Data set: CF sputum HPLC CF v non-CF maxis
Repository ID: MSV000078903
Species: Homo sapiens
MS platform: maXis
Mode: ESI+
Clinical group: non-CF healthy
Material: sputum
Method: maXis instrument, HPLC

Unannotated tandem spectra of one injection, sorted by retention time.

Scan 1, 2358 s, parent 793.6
227.0:0.15
266.0:0.13
361.3:0.09
430.9:0.09
542.5:0.12
666.5:0.44
667.5:0.15
725.6:1.00
726.6:0.45
727.6:0.17

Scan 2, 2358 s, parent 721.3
147.0:0.10
184.1:0.07
227.0:0.04
242.9:0.06
291.2:0.04
362.9:0.05
542.5:0.46
666.5:0.62
667.5:0.10
721.3:1.00

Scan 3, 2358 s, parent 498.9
91.0:0.06
94.3:0.05
155.0:0.06
159.0:1.00
164.0:0.06
227.0:0.76
228.0:0.09
264.3:0.10
497.1:0.05
497.3:0.05

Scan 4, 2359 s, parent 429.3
91.0:0.02
137.0:0.01
159.0:0.16
227.0:0.08
311.3:0.03
361.8:0.02
388.1:0.01
427.2:0.02
427.3:0.02
429.3:1.00

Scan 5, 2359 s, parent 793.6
135.0:0.08
158.7:0.09
184.1:0.07
227.0:0.35
666.5:0.37
667.5:0.20
725.6:1.00
726.6:0.48
727.6:0.22
793.5:0.08

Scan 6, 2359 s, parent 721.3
147.0:0.14
159.0:0.06
177.1:0.10
184.1:0.11
227.0:0.15
362.9:0.08
542.5:0.45
666.5:0.64
667.5:0.24
721.3:1.00

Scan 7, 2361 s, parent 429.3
49.6:0.03
91.0:0.04
159.0:0.27
160.0:0.03
171.0:0.03
191.1:0.02
227.0:0.04
309.3:0.03
410.2:0.03
429.3:1.00

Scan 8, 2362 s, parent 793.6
159.1:0.10
227.0:0.26
242.9:0.15
542.5:0.12
666.5:0.51
667.5:0.23
668.5:0.09
725.6:1.00
726.6:0.53
727.6:0.11

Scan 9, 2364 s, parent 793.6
159.0:0.18
227.0:0.33
542.5:0.20
543.5:0.12
666.5:0.31
667.5:0.25
725.6:1.00
726.6:0.74
728.6:0.12
793.5:0.13

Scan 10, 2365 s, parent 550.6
210.1:0.01
227.0:0.02
228.0:0.01
296.3:0.02
298.3:0.02
548.4:0.02
548.4:0.01
548.6:0.02
548.6:0.02
550.6:1.00

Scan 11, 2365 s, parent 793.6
121.0:0.11
159.0:0.15
184.1:0.15
227.0:0.24
542.5:0.14
666.5:0.58
667.5:0.30
725.6:1.00
726.6:0.74
727.6:0.18

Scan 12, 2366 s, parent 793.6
184.1:0.13
227.0:0.26
362.9:0.12
430.9:0.12
542.5:0.16
666.5:0.55
667.5:0.28
725.6:1.00
726.6:0.46
727.6:0.17

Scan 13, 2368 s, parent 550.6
193.1:0.01
209.1:0.02
252.3:0.01
264.3:0.01
266.0:0.01
295.2:0.01
298.4:0.01
548.4:0.01
550.5:0.01
550.6:1.00

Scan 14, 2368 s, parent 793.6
121.0:0.12
227.0:0.15
362.9:0.19
542.5:0.21
644.4:0.11
666.5:0.45
667.5:0.34
725.6:1.00
726.6:0.49
727.6:0.16

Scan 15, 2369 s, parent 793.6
91.0:0.09
186.6:0.08
227.0:0.14
266.0:0.11
666.5:0.48
667.5:0.13
668.5:0.12
725.6:1.00
726.6:0.61
793.5:0.10

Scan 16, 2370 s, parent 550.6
209.1:0.01
210.1:0.01
211.1:0.01
266.0:0.01
298.4:0.02
548.6:0.01
548.6:0.01
549.0:0.01
550.5:0.01
550.6:1.00

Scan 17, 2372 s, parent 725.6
147.0:0.12
520.5:0.04
542.5:0.61
543.5:0.16
544.5:0.05
583.5:0.05
666.5:1.00
667.5:0.44
668.5:0.09
725.6:0.67

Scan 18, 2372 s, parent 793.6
104.1:0.09
227.0:0.13
378.9:0.13
430.9:0.13
542.5:0.12
666.5:0.38
667.5:0.17
725.6:1.00
726.6:0.33
727.6:0.15

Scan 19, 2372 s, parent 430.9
91.0:0.09
109.1:0.07
110.1:0.07
139.1:0.07
147.0:0.06
159.0:1.00
214.9:0.09
227.0:0.20
362.9:0.07
429.3:0.26

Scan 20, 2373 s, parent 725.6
147.0:0.15
542.5:0.69
543.5:0.34
666.5:1.00
667.5:0.34
668.5:0.07
725.6:0.62

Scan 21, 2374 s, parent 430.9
66.8:0.07
91.0:0.27
159.0:1.00
160.0:0.08
161.0:0.07
174.1:0.07
227.0:0.17
229.0:0.09
247.1:0.08
429.3:0.34

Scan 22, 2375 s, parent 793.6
159.0:0.14
227.0:0.20
242.9:0.13
542.5:0.22
666.5:0.45
667.5:0.15
725.6:1.00
726.6:0.60
727.6:0.14
793.5:0.10

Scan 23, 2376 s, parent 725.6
147.0:0.15
227.0:0.09
502.5:0.05
520.5:0.05
542.5:0.68
543.5:0.24
666.5:1.00
667.5:0.61
668.5:0.20
725.6:0.64

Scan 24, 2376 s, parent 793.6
107.0:0.12
164.0:0.08
215.2:0.08
542.5:0.14
666.5:0.45
667.5:0.20
725.6:1.00
726.6:0.54
727.6:0.21
789.9:0.09

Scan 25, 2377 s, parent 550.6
209.1:0.01
209.1:0.01
211.1:0.01
298.4:0.01
299.4:0.01
547.5:0.01
548.6:0.01
550.5:0.01
550.5:0.01
550.6:1.00

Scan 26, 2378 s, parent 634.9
159.0:0.28
227.0:1.00
228.0:0.07
229.0:0.08
362.9:0.21
433.3:0.04

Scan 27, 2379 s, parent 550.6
209.1:0.01
227.0:0.01
295.2:0.01
296.3:0.01
298.4:0.01
535.6:0.01
548.0:0.01
548.6:0.01
550.6:0.01
550.6:1.00

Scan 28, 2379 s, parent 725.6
147.0:0.19
520.5:0.07
542.5:0.54
543.5:0.24
544.5:0.07
666.5:1.00
667.5:0.53
668.5:0.11
686.5:0.04
725.6:0.57

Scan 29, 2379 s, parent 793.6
130.0:0.08
227.0:0.08
542.5:0.11
666.5:0.39
667.5:0.42
668.5:0.11
725.6:1.00
726.6:0.41
727.6:0.21
755.5:0.08

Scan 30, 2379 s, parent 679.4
159.0:0.09
201.0:0.09
227.0:0.56
228.0:0.07
294.9:0.08
311.3:0.05
362.9:0.18
677.5:0.61
679.4:1.00
679.5:0.09

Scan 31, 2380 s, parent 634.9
159.0:0.25
227.0:1.00
228.0:0.11
362.9:0.12

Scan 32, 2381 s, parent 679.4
159.0:0.05
227.0:0.24
228.0:0.04
311.3:0.04
315.2:0.03
362.9:0.06
535.5:0.04
537.2:0.03
677.5:0.52
679.4:1.00

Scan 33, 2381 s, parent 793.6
430.9:0.15
542.5:0.20
543.5:0.14
666.5:0.37
667.5:0.29
699.6:0.11
725.6:1.00
726.6:0.45
727.6:0.21
791.6:0.13

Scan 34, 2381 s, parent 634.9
159.0:0.18
227.0:1.00
228.0:0.07
294.9:0.12
302.0:0.05
362.9:0.45
363.9:0.08
430.9:0.28
498.9:0.08
498.9:0.06

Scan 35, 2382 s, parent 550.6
211.1:0.01
227.0:0.01
287.2:0.01
298.4:0.01
550.4:0.01
550.5:0.01
550.6:0.01
550.6:1.00
550.8:0.01
550.9:0.01

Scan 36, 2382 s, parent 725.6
147.0:0.14
227.0:0.13
520.5:0.08
542.5:0.93
543.5:0.20
544.5:0.09
666.5:1.00
667.5:0.54
668.5:0.13
725.6:0.62

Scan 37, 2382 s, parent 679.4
159.0:0.05
227.0:0.08
228.0:0.02
242.9:0.03
271.0:0.03
311.3:0.02
362.9:0.04
666.5:0.02
677.5:0.16
679.4:1.00

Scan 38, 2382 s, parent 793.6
184.1:0.10
227.0:0.12
362.9:0.13
430.9:0.08
542.5:0.14
666.5:0.30
667.5:0.12
725.6:1.00
726.6:0.34
727.6:0.15

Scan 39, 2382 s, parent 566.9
159.0:0.36
170.0:0.04
184.8:0.04
226.3:0.05
227.0:1.00
228.0:0.10
229.0:0.08
294.9:0.05
362.9:0.10

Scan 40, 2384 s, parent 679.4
159.0:0.06
227.0:0.14
362.9:0.03
375.3:0.03
535.5:0.02
542.5:0.03
666.5:0.02
677.4:0.02
677.5:0.15
679.4:1.00

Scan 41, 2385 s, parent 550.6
122.0:0.01
208.0:0.01
227.0:0.01
293.1:0.01
298.4:0.01
345.2:0.01
462.4:0.01
550.5:0.01
550.5:0.01
550.6:1.00

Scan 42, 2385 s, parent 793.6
164.0:0.27
227.0:0.27
542.5:0.13
543.5:0.20
666.5:0.19
667.5:0.22
725.6:1.00
726.6:0.47
727.6:0.15
793.5:0.11

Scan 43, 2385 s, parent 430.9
123.5:0.07
150.0:0.08
159.0:1.00
227.0:0.13
311.3:0.07
321.2:0.06
393.3:0.06
428.3:0.07
429.2:0.06
429.3:0.16

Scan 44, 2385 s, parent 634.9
159.0:0.19
227.0:1.00
283.3:0.05
362.9:0.12
430.9:0.06

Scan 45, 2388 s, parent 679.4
147.0:0.04
159.0:0.07
201.0:0.10
227.0:0.32
294.9:0.04
362.9:0.05
430.9:0.05
677.4:0.07
677.5:0.33
679.4:1.00

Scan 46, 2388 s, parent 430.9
91.0:0.14
158.7:0.08
159.0:1.00
160.0:0.09
227.0:0.25
227.0:0.08
278.2:0.09
329.3:0.09
429.3:0.28
431.3:0.09

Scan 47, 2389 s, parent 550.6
193.1:0.01
195.1:0.01
298.4:0.02
447.4:0.02
473.4:0.01
482.3:0.01
548.6:0.01
550.5:0.01
550.6:1.00
551.0:0.01

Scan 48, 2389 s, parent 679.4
134.0:0.06
159.0:0.16
192.1:0.06
227.0:0.62
270.0:0.07
302.2:0.06
362.9:0.14
666.5:0.07
677.5:0.24
679.4:1.00

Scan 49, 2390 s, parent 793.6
184.1:0.19
227.0:0.33
362.9:0.10
542.5:0.17
666.5:0.27
667.5:0.21
668.5:0.09
725.6:1.00
726.6:0.25
727.6:0.12

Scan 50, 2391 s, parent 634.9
159.0:0.25
227.0:1.00
228.0:0.04
311.3:0.06
329.2:0.04
362.9:0.12

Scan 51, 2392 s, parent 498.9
64.8:0.08
91.0:0.17
112.9:0.07
159.0:1.00
171.0:0.08
186.1:0.07
227.0:0.70
229.0:0.13
230.9:0.10
496.6:0.09

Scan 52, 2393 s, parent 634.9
91.0:0.07
159.0:0.24
227.0:1.00
228.0:0.11
229.0:0.06
283.3:0.05
294.9:0.09
362.9:0.11
430.9:0.06

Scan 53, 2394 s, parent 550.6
107.1:0.01
209.1:0.02
264.1:0.02
293.2:0.01
296.3:0.02
373.2:0.02
419.3:0.01
550.6:0.02
550.6:1.00
550.8:0.02

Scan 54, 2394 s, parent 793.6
227.0:0.17
373.2:0.11
542.5:0.18
666.4:0.07
666.5:0.18
667.5:0.14
725.6:1.00
726.6:0.30
727.6:0.14
793.5:0.07

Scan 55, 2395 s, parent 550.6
119.1:0.05
130.0:0.02
195.1:0.02
198.0:0.02
210.1:0.02
217.1:0.02
373.2:0.02
548.6:0.02
550.6:1.00
550.7:0.03

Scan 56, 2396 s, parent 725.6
147.0:0.19
373.2:0.28
374.2:0.10
542.5:0.56
543.5:0.17
544.5:0.07
666.5:1.00
667.5:0.44
668.5:0.08
725.6:0.56

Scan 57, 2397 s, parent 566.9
159.0:0.39
227.0:1.00
228.0:0.07
229.0:0.12
565.3:0.06

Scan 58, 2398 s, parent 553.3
298.3:0.03
419.2:0.09
550.6:0.51
551.6:0.36
553.3:1.00

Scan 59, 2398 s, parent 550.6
119.1:0.07
159.0:0.02
209.1:0.04
263.1:0.03
325.1:0.02
344.2:0.02
373.2:0.02
419.2:0.08
420.2:0.03
550.6:1.00

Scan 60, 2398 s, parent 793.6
207.9:0.09
227.0:0.12
373.2:0.29
542.5:0.21
666.5:0.22
667.5:0.18
725.6:1.00
726.6:0.39
727.6:0.12
793.5:0.10

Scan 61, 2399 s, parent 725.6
147.0:0.21
227.0:0.15
502.5:0.11
542.5:0.93
543.5:0.22
659.3:0.07
666.5:1.00
667.5:0.43
668.5:0.13
725.6:0.54

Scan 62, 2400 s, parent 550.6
119.1:0.20
120.1:0.07
133.1:0.05
193.1:0.04
209.1:0.09
293.1:0.04
419.2:0.17
420.2:0.08
548.5:0.03
550.6:1.00

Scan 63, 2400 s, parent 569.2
59.1:0.04
94.9:0.05
159.0:0.52
160.0:0.04
164.1:0.04
227.0:1.00
228.0:0.12
229.0:0.05
362.9:0.07
569.2:0.23

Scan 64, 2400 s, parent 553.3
227.0:0.02
266.0:0.02
419.2:0.05
420.2:0.03
421.2:0.03
550.6:0.29
551.6:0.18
553.2:0.01
553.3:1.00
553.6:0.02

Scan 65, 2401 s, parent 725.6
147.0:0.28
199.0:0.06
373.2:0.05
520.5:0.06
542.5:0.56
543.5:0.22
659.3:0.06
666.5:1.00
667.5:0.35
725.6:0.52

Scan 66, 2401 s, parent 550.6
119.1:0.11
141.0:0.03
209.1:0.05
210.1:0.04
227.0:0.03
263.1:0.04
373.2:0.04
419.2:0.16
462.3:0.04
550.6:1.00

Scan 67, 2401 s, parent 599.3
119.1:1.00
120.1:0.24
129.1:0.10
133.1:0.26
135.1:0.08
159.0:0.25
227.0:0.52
263.1:0.30
264.1:0.11
531.3:0.09

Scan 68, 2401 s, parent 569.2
147.0:0.04
159.0:0.55
197.1:0.04
227.0:1.00
228.0:0.12
295.0:0.05
301.2:0.05
430.9:0.05
523.4:0.05
569.2:0.30

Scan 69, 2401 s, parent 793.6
159.0:0.13
164.0:0.19
227.0:0.19
266.0:0.12
542.5:0.16
666.5:0.56
667.5:0.21
668.5:0.17
725.6:1.00
726.6:0.31

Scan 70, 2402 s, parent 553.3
159.0:0.02
419.2:0.08
420.2:0.04
550.6:0.48
551.6:0.24
553.3:1.00

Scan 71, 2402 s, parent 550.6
103.1:0.02
119.1:0.10
120.1:0.03
227.0:0.02
263.1:0.04
285.1:0.03
419.2:0.15
548.6:0.03
550.6:1.00
550.7:0.07

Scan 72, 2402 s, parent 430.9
73.1:0.09
85.4:0.07
91.0:0.12
159.0:1.00
161.0:0.07
227.0:0.14
263.2:0.08
281.2:0.07
363.2:0.08
429.3:0.26

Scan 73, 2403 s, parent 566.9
159.0:0.37
227.0:1.00
228.0:0.06
294.9:0.05

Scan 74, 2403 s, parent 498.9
91.0:0.10
159.0:1.00
171.0:0.06
215.0:0.06
227.0:0.75
264.3:0.06
365.2:0.05
389.2:0.06
495.6:0.07
499.3:0.06

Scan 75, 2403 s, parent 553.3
159.0:0.03
227.0:0.03
285.1:0.02
419.2:0.06
550.6:0.48
550.8:0.03
551.6:0.31
553.3:1.00

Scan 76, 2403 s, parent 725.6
147.0:0.12
199.0:0.09
227.0:0.16
242.9:0.09
542.5:0.55
543.5:0.39
666.5:1.00
667.5:0.39
668.5:0.15
725.6:0.57

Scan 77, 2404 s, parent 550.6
119.1:0.06
159.0:0.03
194.1:0.04
227.0:0.03
286.1:0.03
419.2:0.07
420.2:0.03
547.5:0.04
550.5:0.03
550.6:1.00

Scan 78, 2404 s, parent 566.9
91.0:0.05
159.0:0.49
227.0:1.00
228.0:0.10
229.0:0.04

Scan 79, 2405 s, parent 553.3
159.0:0.03
252.3:0.03
266.0:0.02
285.1:0.02
419.2:0.07
420.2:0.04
550.4:0.02
550.6:0.42
551.6:0.24
553.3:1.00

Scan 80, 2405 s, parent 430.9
72.4:0.07
91.0:0.11
135.1:0.07
158.0:0.06
159.0:1.00
160.0:0.07
161.0:0.06
214.1:0.06
227.0:0.21
429.3:0.14

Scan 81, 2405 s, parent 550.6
119.1:0.09
133.1:0.05
193.1:0.05
209.1:0.05
227.0:0.05
298.3:0.05
419.2:0.06
548.4:0.05
550.5:0.04
550.6:1.00

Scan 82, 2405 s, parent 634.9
159.0:0.23
227.0:1.00
229.0:0.05
294.9:0.12
362.9:0.14
430.9:0.05
635.2:0.04

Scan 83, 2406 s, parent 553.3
227.0:0.02
283.3:0.02
419.2:0.05
420.2:0.02
421.2:0.02
549.5:0.02
550.6:0.38
551.6:0.18
553.3:1.00
553.7:0.03

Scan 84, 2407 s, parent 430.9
57.1:0.08
91.0:0.14
159.0:1.00
161.0:0.09
163.1:0.07
227.0:0.29
269.2:0.08
305.2:0.07
309.3:0.08
429.3:0.10

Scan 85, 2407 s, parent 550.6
56.9:0.03
119.1:0.08
120.1:0.03
227.0:0.03
266.0:0.03
298.4:0.04
419.2:0.09
518.5:0.03
550.5:0.05
550.6:1.00

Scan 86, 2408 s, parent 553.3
159.0:0.04
227.0:0.06
419.2:0.09
420.2:0.04
421.2:0.04
463.3:0.02
550.6:0.60
551.6:0.36
553.3:1.00
553.7:0.03

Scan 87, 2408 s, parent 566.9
159.0:0.49
227.0:1.00
228.0:0.05
295.0:0.08
564.6:0.04

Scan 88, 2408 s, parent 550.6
116.1:0.04
119.1:0.05
152.1:0.03
193.1:0.04
194.1:0.03
209.1:0.04
263.1:0.04
295.2:0.04
419.2:0.06
550.6:1.00

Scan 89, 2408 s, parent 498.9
90.6:0.06
91.0:0.12
153.0:0.06
159.0:1.00
160.0:0.07
227.0:0.76
228.0:0.13
229.0:0.08
264.3:0.06
496.6:0.07

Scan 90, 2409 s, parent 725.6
147.0:0.33
199.0:0.07
520.5:0.08
542.5:0.91
543.5:0.33
544.5:0.16
666.5:1.00
667.5:0.78
668.5:0.17
725.6:0.57

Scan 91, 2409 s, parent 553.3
227.0:0.04
419.2:0.12
420.2:0.05
550.6:1.00
551.4:0.06
551.6:0.67
553.3:0.99

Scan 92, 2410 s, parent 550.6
120.1:0.04
198.0:0.04
209.1:0.05
213.0:0.04
227.0:0.03
266.0:0.05
298.4:0.03
419.2:0.09
550.4:0.04
550.6:1.00

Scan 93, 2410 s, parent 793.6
184.1:0.13
227.0:0.43
408.3:0.09
430.9:0.13
453.2:0.14
666.5:0.29
667.5:0.33
725.6:1.00
726.6:0.30
727.6:0.14

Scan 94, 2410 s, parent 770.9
159.0:0.20
227.0:1.00
228.0:0.08
266.0:0.06
294.9:0.15
362.9:0.56
390.3:0.08
430.9:0.31
431.9:0.06
498.9:0.07

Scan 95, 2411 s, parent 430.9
158.9:0.07
159.0:1.00
165.1:0.09
177.0:0.07
189.0:0.09
223.1:0.09
227.0:0.29
345.2:0.08
393.3:0.09
429.3:0.07

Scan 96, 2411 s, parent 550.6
149.0:0.03
194.1:0.04
211.2:0.03
225.0:0.04
283.1:0.03
294.2:0.05
296.3:0.05
304.2:0.04
307.1:0.03
550.6:1.00

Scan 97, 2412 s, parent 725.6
91.0:0.06
147.0:0.17
227.0:0.09
542.5:0.91
543.5:0.25
544.5:0.16
666.5:1.00
667.5:0.50
668.5:0.11
725.6:0.58

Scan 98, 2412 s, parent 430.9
51.0:0.07
91.0:0.08
159.0:1.00
160.0:0.07
227.0:0.18
267.1:0.06
312.3:0.06
325.3:0.06
429.3:0.14
431.3:0.06

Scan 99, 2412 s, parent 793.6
227.0:0.21
362.9:0.14
430.9:0.14
542.5:0.14
666.5:0.25
667.5:0.15
725.6:1.00
726.6:0.38
727.6:0.16
727.7:0.11

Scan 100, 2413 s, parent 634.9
159.0:0.32
227.0:1.00
228.0:0.09
294.9:0.13
362.9:0.15
430.9:0.07

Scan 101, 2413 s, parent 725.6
147.0:0.18
159.0:0.07
206.1:0.07
542.5:0.84
543.5:0.39
544.5:0.08
666.5:1.00
667.5:0.44
668.5:0.26
725.6:0.56

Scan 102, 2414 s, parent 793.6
184.1:0.09
227.0:0.26
266.0:0.09
542.5:0.13
666.5:0.32
667.5:0.22
668.5:0.12
725.6:1.00
726.6:0.38
727.6:0.22

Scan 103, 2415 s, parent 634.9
159.0:0.13
227.0:1.00
228.0:0.08
362.9:0.18
430.9:0.04

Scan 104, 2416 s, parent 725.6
147.0:0.17
159.0:0.09
227.0:0.30
542.5:0.71
543.5:0.19
544.5:0.09
666.5:1.00
667.5:0.39
668.5:0.09
725.6:0.82

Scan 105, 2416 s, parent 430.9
91.0:0.15
159.0:1.00
160.0:0.14
162.0:0.07
165.1:0.07
227.0:0.39
234.1:0.08
270.3:0.08
345.2:0.07
429.3:0.29

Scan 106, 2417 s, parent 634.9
159.0:0.18
227.0:1.00
228.0:0.07
294.9:0.10
362.9:0.12

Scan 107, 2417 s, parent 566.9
159.0:0.37
160.0:0.05
227.0:1.00
228.0:0.12
564.7:0.05

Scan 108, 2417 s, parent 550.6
135.0:0.04
209.1:0.11
213.0:0.04
226.0:0.04
227.0:0.08
229.0:0.05
266.0:0.05
548.5:0.05
550.5:0.07
550.6:1.00

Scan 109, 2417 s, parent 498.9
87.1:0.05
89.2:0.06
91.0:0.16
153.0:0.10
159.0:1.00
160.0:0.13
227.0:0.63
299.3:0.06
417.3:0.06
496.6:0.06

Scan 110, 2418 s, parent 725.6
147.0:0.38
227.0:0.26
362.9:0.11
430.9:0.06
542.5:0.80
543.5:0.28
666.5:1.00
667.5:0.53
668.5:0.15
725.6:0.76

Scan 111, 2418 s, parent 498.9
91.0:0.05
121.0:0.06
159.0:1.00
160.0:0.12
161.0:0.05
184.1:0.04
227.0:0.63
228.0:0.07
298.9:0.05
499.3:0.05

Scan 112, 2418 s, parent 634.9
159.0:0.18
227.0:1.00
228.0:0.08
294.9:0.05
362.9:0.11

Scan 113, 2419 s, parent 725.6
147.0:0.19
159.0:0.05
227.0:0.10
362.9:0.07
542.5:0.53
543.5:0.20
666.5:1.00
667.5:0.24
668.5:0.07
725.6:0.40

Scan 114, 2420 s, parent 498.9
91.0:0.11
92.7:0.06
159.0:1.00
159.0:0.07
160.0:0.07
161.0:0.13
177.0:0.06
227.0:0.80
273.2:0.06
303.2:0.06

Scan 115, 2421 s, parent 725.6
147.0:0.15
159.0:0.12
242.9:0.06
339.3:0.06
542.5:0.50
543.5:0.25
545.1:0.06
666.5:1.00
667.5:0.28
725.6:0.44

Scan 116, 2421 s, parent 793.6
159.0:0.14
227.0:0.32
409.2:0.10
430.9:0.19
543.5:0.10
591.4:0.09
666.5:0.21
667.5:0.28
725.6:1.00
726.6:0.49

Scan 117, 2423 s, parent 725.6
147.0:0.19
227.0:0.08
273.2:0.06
520.5:0.07
542.5:0.61
543.5:0.30
666.5:1.00
667.5:0.31
668.5:0.14
725.6:0.58

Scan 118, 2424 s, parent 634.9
159.0:0.17
227.0:1.00
228.0:0.06
273.2:0.10
294.9:0.06
362.9:0.08
632.5:0.04
